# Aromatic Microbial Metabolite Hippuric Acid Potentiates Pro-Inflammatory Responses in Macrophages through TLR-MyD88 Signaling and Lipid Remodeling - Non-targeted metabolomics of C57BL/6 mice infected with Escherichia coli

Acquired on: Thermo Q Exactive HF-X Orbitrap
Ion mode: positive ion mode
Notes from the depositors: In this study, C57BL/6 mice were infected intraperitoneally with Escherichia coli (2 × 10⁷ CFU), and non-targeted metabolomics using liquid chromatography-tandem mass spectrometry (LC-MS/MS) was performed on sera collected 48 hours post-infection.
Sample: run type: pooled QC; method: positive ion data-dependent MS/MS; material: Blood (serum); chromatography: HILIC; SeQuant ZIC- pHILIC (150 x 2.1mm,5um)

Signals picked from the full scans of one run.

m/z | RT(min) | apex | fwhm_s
231.098 | 8.45 | 3.8e5 | 12
221.064 | 8.45 | 3.8e5 | 8
252.145 | 8.45 | 3.3e5 | 8
148.097 | 8.46 | 2.3e6 | 8
168.077 | 8.46 | 1.9e6 | 8
212.090 | 8.46 | 1.0e6 | 27
166.087 | 8.46 | 5.2e5 | 17
95.061 | 8.46 | 4.4e5 | 25
154.134 | 8.46 | 3.5e5 | 8
143.049 | 8.48 | 3.6e6 | 3
195.123 | 8.48 | 2.6e6 | 61
129.066 | 8.48 | 4.6e5 | 15
165.139 | 8.48 | 3.9e5 | 12
126.055 | 8.48 | 3.2e5 | 16
487.183 | 8.48 | 3.1e5 | 13
120.063 | 8.49 | 1.7e6 | 5
351.159 | 8.49 | 1.2e6 | 7
383.204 | 8.49 | 9.7e5 | 10
398.034 | 8.49 | 6.8e5 | 19
120.077 | 8.49 | 6.6e5 | 4
120.054 | 8.49 | 4.5e5 | 6
283.176 | 8.49 | 3.1e5 | 41
56.050 | 8.50 | 1.0e6 | 7
523.049 | 8.50 | 9.3e5 | 6
214.013 | 8.50 | 3.9e5 | 11
107.066 | 8.52 | 2.9e6 | 11
203.140 | 8.52 | 2.8e6 | 10
300.129 | 8.52 | 2.7e6 | 13
276.192 | 8.52 | 1.5e6 | 9
616.178 | 8.52 | 1.5e6 | 37
84.045 | 8.52 | 1.1e6 | 11
488.179 | 8.52 | 9.5e5 | 10
121.063 | 8.52 | 9.5e5 | 11
248.096 | 8.52 | 9.0e5 | 9
124.073 | 8.52 | 8.9e5 | 11
308.115 | 8.52 | 5.1e5 | 7
495.110 | 8.52 | 4.1e5 | 7
212.071 | 8.52 | 3.2e5 | 26
211.181 | 8.52 | 3.0e5 | 8
146.082 | 8.53 | 5.5e5 | 14
